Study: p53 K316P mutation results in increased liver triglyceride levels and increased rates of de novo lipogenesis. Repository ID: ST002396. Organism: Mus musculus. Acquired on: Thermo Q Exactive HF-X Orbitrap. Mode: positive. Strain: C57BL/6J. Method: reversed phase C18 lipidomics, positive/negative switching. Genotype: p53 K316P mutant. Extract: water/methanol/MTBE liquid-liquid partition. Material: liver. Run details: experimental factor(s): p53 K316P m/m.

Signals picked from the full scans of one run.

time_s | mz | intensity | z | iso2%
8 | 758.5698 | 2.3e6 | 1 | -
8 | 782.5695 | 2.1e6 | 1 | 29
8 | 806.5702 | 1.9e6 | 1 | -
8 | 637.3056 | 8.6e5 | 1 | -
8 | 496.3400 | 5.3e5 | - | -
8 | 761.5878 | 4.4e5 | 1 | -
8 | 756.5538 | 3.8e5 | - | -
67 | 418.1573 | 1.6e7 | - | -
67 | 365.1060 | 1.3e6 | - | -
67 | 527.1589 | 8.2e5 | - | -
67 | 689.2115 | 7.0e5 | - | -
68 | 307.0440 | 1.6e7 | 1 | -
68 | 250.0937 | 3.5e6 | 1 | -
68 | 440.1392 | 1.7e6 | - | -
68 | 203.0528 | 1.5e6 | - | -
68 | 480.2784 | 1.2e6 | 1 | -
68 | 292.2021 | 8.9e5 | - | -
68 | 564.3615 | 7.1e5 | - | -
68 | 248.1494 | 6.7e5 | - | -
68 | 332.9565 | 3.9e5 | - | -
69 | 456.1131 | 4.4e6 | 1 | -
69 | 462.2677 | 2.5e6 | 1 | -
69 | 204.1233 | 2.2e6 | 1 | -
69 | 258.1104 | 1.7e6 | - | -
69 | 266.1365 | 1.1e6 | - | -
69 | 460.3790 | 8.6e5 | 1 | -
69 | 210.1104 | 7.4e5 | - | -
69 | 232.1546 | 7.1e5 | - | -
69 | 462.3948 | 6.1e5 | - | -
69 | 365.2780 | 5.6e5 | - | -
69 | 458.3636 | 5.1e5 | - | -
69 | 218.1389 | 4.6e5 | - | -
71 | 321.1313 | 1.6e6 | - | -
71 | 365.1578 | 1.4e6 | - | -
71 | 261.1312 | 1.2e6 | - | -
71 | 430.3686 | 1.2e6 | 1 | -
71 | 305.1574 | 1.2e6 | - | -
71 | 209.1263 | 1.2e6 | - | -
71 | 282.1106 | 1.1e6 | - | -
71 | 296.0663 | 1.0e6 | - | -
71 | 277.1052 | 1.0e6 | - | -
71 | 351.2251 | 5.4e5 | - | -
71 | 260.1859 | 5.3e5 | - | -
71 | 248.1261 | 4.8e5 | - | -
71 | 409.1850 | 4.4e5 | - | -
71 | 893.7004 | 4.0e5 | 1 | -
71 | 414.3368 | 3.8e5 | - | -
72 | 225.1002 | 5.6e5 | - | -
72 | 264.0999 | 3.8e5 | - | -
73 | 444.3841 | 1.3e6 | 1 | -
73 | 446.3998 | 1.2e6 | 1 | -
73 | 464.2839 | 1.1e6 | 1 | -
73 | 209.2015 | 9.6e5 | - | -
73 | 398.1945 | 6.8e5 | - | -
75 | 537.3311 | 2.9e6 | 1 | -
75 | 535.3156 | 1.5e6 | 1 | -
75 | 521.3568 | 1.3e6 | 1 | -
75 | 523.3164 | 1.2e6 | 1 | -
75 | 337.1051 | 7.4e5 | - | -
75 | 564.3426 | 7.0e5 | - | -
75 | 555.3411 | 6.2e5 | - | -
75 | 578.3586 | 5.9e5 | - | -
75 | 519.3410 | 5.8e5 | - | -
75 | 511.3165 | 5.8e5 | - | -
75 | 553.3266 | 5.7e5 | - | -
75 | 507.3412 | 5.3e5 | - | -
75 | 533.3000 | 5.3e5 | - | -
75 | 579.3406 | 5.1e5 | - | -
75 | 536.3481 | 5.1e5 | - | -
75 | 396.1786 | 4.8e5 | - | -
75 | 379.2000 | 4.6e5 | - | -
75 | 551.3098 | 4.3e5 | - | -
75 | 509.3004 | 4.1e5 | - | -
76 | 368.2202 | 8.1e6 | 1 | 6
76 | 366.2045 | 8.0e6 | 1 | 8
76 | 382.1994 | 3.5e6 | 1 | -
76 | 395.2309 | 2.6e6 | 1 | -
76 | 346.2529 | 2.2e6 | 1 | -
76 | 307.2380 | 2.1e6 | 1 | -
76 | 384.2151 | 2.0e6 | 1 | -
76 | 380.1838 | 1.9e6 | 1 | -
76 | 366.2246 | 1.9e6 | - | -
76 | 505.3049 | 1.4e6 | 1 | -
76 | 551.3469 | 1.4e6 | 1 | -
76 | 368.2400 | 1.4e6 | 1 | -
76 | 493.3048 | 1.1e6 | 1 | -
76 | 525.3309 | 1.0e6 | 1 | -
76 | 563.3467 | 9.8e5 | - | -
76 | 549.3310 | 9.6e5 | 1 | -
76 | 226.1803 | 8.6e5 | - | -
76 | 381.2517 | 8.5e5 | 1 | -
76 | 567.3421 | 7.7e5 | - | -
76 | 581.3573 | 7.5e5 | - | -
76 | 491.2890 | 7.1e5 | - | -
76 | 547.3152 | 6.5e5 | - | -
76 | 266.1730 | 5.8e5 | - | -
76 | 548.3469 | 5.5e5 | - | -
76 | 561.3303 | 5.5e5 | - | -
76 | 362.1732 | 5.4e5 | - | -
76 | 569.3571 | 5.2e5 | - | -
76 | 341.2435 | 5.1e5 | - | -
76 | 421.1929 | 4.8e5 | - | -
76 | 400.2101 | 4.6e5 | - | -
76 | 479.2890 | 4.4e5 | - | -
76 | 583.3724 | 4.3e5 | - | -
76 | 565.3252 | 4.3e5 | - | -
76 | 413.2052 | 4.0e5 | - | -
77 | 348.1938 | 5.9e6 | 1 | 7
77 | 521.3354 | 3.6e6 | 1 | 5
77 | 519.3202 | 2.6e6 | 1 | -
77 | 364.1888 | 2.2e6 | 1 | -
77 | 507.3205 | 2.0e6 | 1 | -
77 | 539.3471 | 1.9e6 | 1 | -
77 | 565.3629 | 8.9e5 | - | -
77 | 495.3197 | 8.3e5 | 1 | -
77 | 553.3623 | 8.3e5 | - | -
77 | 322.1781 | 8.0e5 | - | -
77 | 535.3513 | 6.8e5 | - | -
77 | 505.3408 | 6.4e5 | - | -
77 | 340.1888 | 5.9e5 | - | -
77 | 577.3621 | 5.8e5 | - | -
77 | 305.2223 | 5.8e5 | - | -
77 | 393.2150 | 5.3e5 | - | -
77 | 895.7145 | 5.0e5 | - | -
77 | 693.4441 | 4.7e5 | - | -
77 | 342.2045 | 4.4e5 | - | -
77 | 360.2686 | 4.4e5 | - | -
77 | 338.1730 | 4.1e5 | - | -
77 | 675.4337 | 4.0e5 | - | -
77 | 517.3047 | 3.8e5 | - | -
79 | 348.2139 | 1.9e6 | 1 | -
79 | 324.1937 | 1.4e6 | 1 | -
79 | 346.1782 | 1.2e6 | 1 | -
79 | 364.2090 | 9.6e5 | - | -
79 | 533.3361 | 6.9e5 | 1 | -
79 | 386.2309 | 6.0e5 | - | -
79 | 326.2315 | 6.0e5 | - | -
79 | 560.0792 | 4.7e5 | - | -
79 | 273.1849 | 4.6e5 | - | -
79 | 354.2224 | 4.4e5 | - | -
79 | 380.2600 | 4.3e5 | - | -
79 | 567.3776 | 3.8e5 | - | -
80 | 350.2096 | 7.3e6 | 1 | 7
80 | 350.2300 | 6.7e6 | 1 | 78
80 | 523.3725 | 1.3e6 | - | -
80 | 291.1955 | 1.1e6 | - | -
80 | 326.2092 | 9.7e5 | - | -
80 | 324.2156 | 6.1e5 | - | -
80 | 370.2558 | 5.1e5 | - | -
80 | 249.1962 | 4.2e5 | - | -
80 | 367.2283 | 4.0e5 | - | -
81 | 370.2356 | 3.0e6 | 1 | -
81 | 306.2042 | 1.2e6 | 1 | -
81 | 261.1098 | 4.0e5 | - | -
83 | 308.2203 | 3.3e6 | 1 | -
83 | 379.2568 | 2.0e6 | - | -
83 | 469.1624 | 9.5e5 | 1 | -
83 | 524.3549 | 5.6e5 | - | -
83 | 262.1778 | 5.2e5 | - | -
83 | 240.1956 | 5.0e5 | - | -
83 | 303.2066 | 4.2e5 | - | -
83 | 566.3645 | 3.8e5 | - | -
84 | 453.1672 | 2.5e7 | 1 | 7
84 | 352.2457 | 8.9e6 | 1 | -
84 | 330.2040 | 1.1e6 | - | -
84 | 489.3310 | 9.2e5 | 1 | -
84 | 264.1936 | 6.5e5 | - | -
84 | 551.4032 | 3.9e5 | 1 | -
85 | 332.2195 | 7.3e6 | 1 | -
85 | 354.2613 | 5.9e6 | 1 | -
85 | 477.3301 | 6.5e5 | - | -
85 | 524.3750 | 4.9e5 | - | -
85 | 336.2145 | 4.0e5 | - | -
86 | 310.2368 | 4.5e6 | 1 | -
86 | 509.3351 | 1.0e6 | 1 | -
86 | 330.2637 | 6.3e5 | - | -
86 | 509.3571 | 6.1e5 | 1 | -
86 | 533.3566 | 4.0e5 | - | -
86 | 328.2483 | 3.9e5 | - | -
88 | 493.3609 | 2.2e6 | - | -
88 | 479.3454 | 1.0e6 | 1 | -
88 | 549.3875 | 8.2e5 | 1 | -
88 | 294.2145 | 8.0e5 | - | -
88 | 296.2300 | 7.2e5 | - | -
88 | 320.2198 | 5.8e5 | - | -
88 | 624.5312 | 4.2e5 | - | -
89 | 376.2592 | 5.2e6 | 1 | -
89 | 505.3612 | 3.6e6 | 1 | -
89 | 477.3806 | 2.4e6 | 1 | -
89 | 503.3455 | 1.9e6 | 1 | -
89 | 463.3649 | 1.2e6 | - | -
89 | 537.3876 | 7.2e5 | - | -
89 | 433.2415 | 6.6e5 | - | -
89 | 465.3690 | 5.5e5 | - | -
89 | 547.3718 | 5.2e5 | - | -
90 | 334.2351 | 1.6e7 | 1 | -
90 | 275.2006 | 2.4e6 | 1 | -
90 | 523.3508 | 1.5e6 | - | -
90 | 319.2741 | 1.4e6 | - | -
90 | 453.1863 | 8.0e5 | 1 | -
90 | 535.3723 | 7.3e5 | - | -
90 | 322.2352 | 7.2e5 | - | -
90 | 274.2163 | 5.2e5 | - | -
90 | 436.3171 | 4.3e5 | - | -
92 | 293.2109 | 4.2e6 | - | -
92 | 295.2266 | 3.8e6 | - | -
92 | 291.2428 | 2.5e6 | 1 | -
92 | 312.2531 | 2.1e6 | 1 | -
92 | 276.2321 | 1.5e6 | - | -
92 | 491.3456 | 1.4e6 | 1 | -
92 | 502.3159 | 1.3e6 | 1 | -
92 | 459.2487 | 1.2e6 | 1 | -
92 | 514.3162 | 1.2e6 | 1 | -
92 | 481.3641 | 7.0e5 | 1 | -
92 | 324.2512 | 6.4e5 | - | -
92 | 460.2693 | 6.3e5 | - | -
92 | 308.1984 | 5.9e5 | - | -
93 | 437.1933 | 1.1e7 | 1 | 5
93 | 516.3319 | 1.9e6 | 1 | -
93 | 432.2377 | 1.8e6 | - | -
93 | 474.2847 | 1.1e6 | 1 | -
93 | 483.3793 | 1.0e6 | 1 | -
93 | 281.1382 | 7.6e5 | - | -
93 | 497.3947 | 5.0e5 | - | -
93 | 488.2999 | 5.0e5 | - | -
93 | 425.1488 | 4.1e5 | - | -
94 | 289.2273 | 1.4e6 | 1 | 14
94 | 519.3772 | 1.2e6 | - | -
94 | 293.2289 | 1.2e6 | - | -
94 | 259.2056 | 1.2e6 | - | -
94 | 252.2038 | 8.3e5 | - | -
97 | 253.2355 | 6.2e5 | - | -
98 | 292.2255 | 6.6e6 | - | -
98 | 354.2406 | 1.8e6 | 1 | -
98 | 316.2845 | 1.5e6 | - | -
98 | 521.3931 | 1.2e6 | - | -
98 | 495.3796 | 3.9e5 | - | -
99 | 290.2089 | 1.2e7 | 1 | -
99 | 268.2271 | 7.8e6 | 1 | -
99 | 251.2005 | 4.6e6 | - | -
99 | 247.2056 | 2.0e6 | 1 | -
99 | 235.2056 | 1.3e6 | - | -
99 | 233.1899 | 1.2e6 | 1 | -
99 | 320.2770 | 1.2e6 | 1 | -
99 | 494.3645 | 6.6e5 | - | -
99 | 313.2736 | 4.9e5 | - | -
99 | 318.2612 | 4.8e5 | - | -
99 | 440.3370 | 4.7e5 | - | -
99 | 471.3791 | 4.0e5 | - | -
100 | 252.2321 | 3.5e6 | - | -
100 | 314.2687 | 1.8e6 | 1 | -
100 | 254.2478 | 1.2e6 | - | -
100 | 331.1303 | 1.1e6 | 1 | -
100 | 223.2056 | 1.1e6 | - | -
100 | 217.1950 | 8.5e5 | - | -
100 | 432.3471 | 5.1e5 | - | -
100 | 477.3667 | 4.7e5 | - | -
102 | 387.1930 | 3.3e6 | 1 | -
102 | 306.1828 | 1.0e6 | - | -
102 | 329.2198 | 1.0e6 | 1 | -
102 | 453.3686 | 7.9e5 | - | -
102 | 491.3827 | 7.2e5 | 1 | -
102 | 409.1749 | 6.9e5 | - | -
102 | 205.1951 | 5.9e5 | - | -
102 | 274.2351 | 5.1e5 | - | -
102 | 435.3577 | 4.9e5 | - | -
102 | 215.1794 | 3.9e5 | - | -
103 | 338.2664 | 2.6e7 | 1 | 2
103 | 298.2739 | 5.9e6 | 1 | -
103 | 449.3735 | 1.2e6 | 1 | -
103 | 266.2478 | 1.0e6 | 1 | -
103 | 253.2524 | 9.9e5 | 1 | 24
103 | 533.3930 | 8.7e5 | 1 | -
103 | 299.2581 | 6.3e5 | - | -
103 | 506.3449 | 5.1e5 | - | -
103 | 646.4761 | 5.0e5 | - | -
103 | 481.4001 | 4.9e5 | - | -
103 | 522.3965 | 4.3e5 | - | -
104 | 507.3771 | 4.9e6 | 1 | -
104 | 467.3844 | 1.8e6 | 1 | -
104 | 322.2926 | 1.2e6 | 1 | -
104 | 265.2162 | 1.2e6 | - | -
104 | 281.2474 | 1.2e6 | - | -
104 | 341.3052 | 9.2e5 | - | -
104 | 535.4086 | 6.4e5 | 1 | -
104 | 370.2119 | 5.0e5 | - | -
104 | 414.3729 | 4.8e5 | - | -
104 | 305.2586 | 4.3e5 | - | -
104 | 688.5209 | 4.2e5 | - | -
104 | 317.2114 | 4.1e5 | - | -
106 | 306.2402 | 1.3e6 | - | -
106 | 485.3950 | 9.8e5 | 1 | -
106 | 218.6986 | 4.4e5 | - | -
106 | 221.1172 | 4.2e5 | - | -
106 | 518.3654 | 4.1e5 | - | -
106 | 520.3784 | 3.8e5 | - | -
107 | 278.2478 | 6.9e6 | - | -
107 | 332.1989 | 8.7e5 | 1 | -
107 | 300.2510 | 8.1e5 | - | -
107 | 231.2107 | 4.5e5 | - | -
107 | 369.1824 | 4.2e5 | - | -
108 | 316.2247 | 1.4e7 | 1 | -
108 | 294.2427 | 9.9e6 | 1 | -
108 | 277.2162 | 8.5e6 | 1 | -
108 | 230.2478 | 1.1e6 | - | -
108 | 447.3195 | 5.8e5 | - | -
109 | 508.3609 | 1.1e6 | - | -
109 | 296.2947 | 4.2e5 | - | -
109 | 343.1305 | 3.8e5 | - | -
111 | 304.2246 | 3.4e6 | 1 | -
111 | 270.2427 | 1.2e6 | - | -
111 | 454.3529 | 1.1e6 | - | -
111 | 517.3612 | 9.2e5 | - | -
111 | 370.2951 | 5.9e5 | - | -
112 | 282.2428 | 2.2e6 | 1 | -
112 | 365.1360 | 1.2e6 | 1 | -
112 | 660.4914 | 4.3e5 | - | -
112 | 463.3893 | 4.0e5 | - | -
112 | 237.2212 | 3.8e5 | - | -
113 | 249.2213 | 1.1e6 | - | -
113 | 399.1931 | 4.5e5 | - | -
113 | 342.2639 | 3.9e5 | - | -
114 | 616.1768 | 1.6e6 | 1 | 12
114 | 364.2458 | 1.2e6 | - | -
114 | 494.3455 | 8.0e5 | 1 | -
114 | 428.3889 | 6.4e5 | 1 | -
116 | 461.3351 | 1.6e6 | 1 | -
116 | 209.1537 | 6.4e5 | - | -
117 | 336.2301 | 2.9e6 | 1 | -
117 | 304.2821 | 1.8e6 | - | -
117 | 433.3785 | 7.1e5 | - | -
117 | 286.2716 | 6.8e5 | - | -
117 | 262.2529 | 5.9e5 | - | -
117 | 595.5407 | 4.9e5 | - | -
117 | 366.2988 | 4.0e5 | - | -
118 | 263.2370 | 1.5e7 | 1 | -
118 | 245.2264 | 6.4e6 | 1 | -
118 | 617.5211 | 8.8e5 | 1 | -
118 | 531.3771 | 7.3e5 | - | -
118 | 218.7013 | 6.0e5 | - | -
118 | 396.3110 | 4.3e5 | - | -
120 | 468.3686 | 2.1e6 | - | -
120 | 758.5689 | 8.2e5 | 1 | -
120 | 760.5817 | 7.1e5 | - | -
120 | 397.2010 | 4.2e5 | - | -
120 | 224.2008 | 4.1e5 | - | -
120 | 223.1692 | 3.8e5 | - | -
121 | 210.1852 | 3.9e5 | - | -
122 | 302.2665 | 9.8e6 | - | -
122 | 252.2402 | 3.1e6 | - | -
122 | 383.3631 | 2.9e6 | - | -
122 | 335.2176 | 2.1e6 | - | -
122 | 542.3244 | 1.6e6 | 1 | -
123 | 340.2947 | 1.6e6 | - | -
123 | 219.2108 | 7.1e5 | - | -
123 | 469.3723 | 6.9e5 | 1 | -
123 | 487.3508 | 4.8e5 | - | -
125 | 613.4916 | 6.3e6 | - | -
125 | 591.5099 | 1.3e6 | 1 | -
125 | 593.5249 | 6.9e5 | 1 | -
125 | 597.5180 | 4.2e5 | - | -
125 | 355.3066 | 3.8e5 | - | -
126 | 303.2699 | 1.7e6 | - | -
126 | 616.5106 | 1.0e6 | - | -
126 | 395.3634 | 5.4e5 | - | -
126 | 422.3265 | 4.4e5 | - | -
127 | 282.2701 | 8.9e5 | - | -
127 | 301.2655 | 8.4e5 | - | -
127 | 369.3478 | 4.8e5 | - | -
129 | 251.2369 | 1.5e7 | - | -
129 | 339.2894 | 4.1e6 | - | -
129 | 559.5199 | 1.6e6 | 1 | -
129 | 361.2727 | 7.8e5 | - | -
129 | 482.3844 | 5.7e5 | - | -
129 | 284.2582 | 4.9e5 | - | -
130 | 261.2213 | 1.2e7 | 1 | -
130 | 334.2142 | 8.7e6 | - | -
130 | 243.2107 | 3.6e6 | 1 | -
130 | 615.5073 | 2.4e6 | - | -
130 | 430.4042 | 1.0e6 | 1 | -
131 | 233.2264 | 6.8e6 | 1 | -
131 | 397.3789 | 3.2e6 | 1 | -
131 | 614.4951 | 2.5e6 | - | -
131 | 297.2424 | 2.0e6 | 1 | -
131 | 384.3665 | 7.9e5 | - | -
131 | 336.2120 | 7.1e5 | - | -
132 | 518.3242 | 5.6e6 | 1 | 8
132 | 355.3317 | 6.9e5 | 1 | -
132 | 344.2561 | 4.8e5 | - | -
132 | 341.3163 | 4.8e5 | - | -
132 | 655.3156 | 4.1e5 | - | -
134 | 372.3110 | 1.2e6 | 1 | -
134 | 310.2738 | 6.4e5 | - | -
135 | 446.3992 | 6.0e5 | 1 | -
135 | 522.3768 | 4.0e5 | - | -
138 | 475.3507 | 4.2e6 | 1 | -
139 | 590.3221 | 2.3e6 | 1 | -
139 | 491.3250 | 7.2e5 | 1 | -
139 | 898.6101 | 6.6e5 | 1 | -
139 | 550.3290 | 5.5e5 | - | -
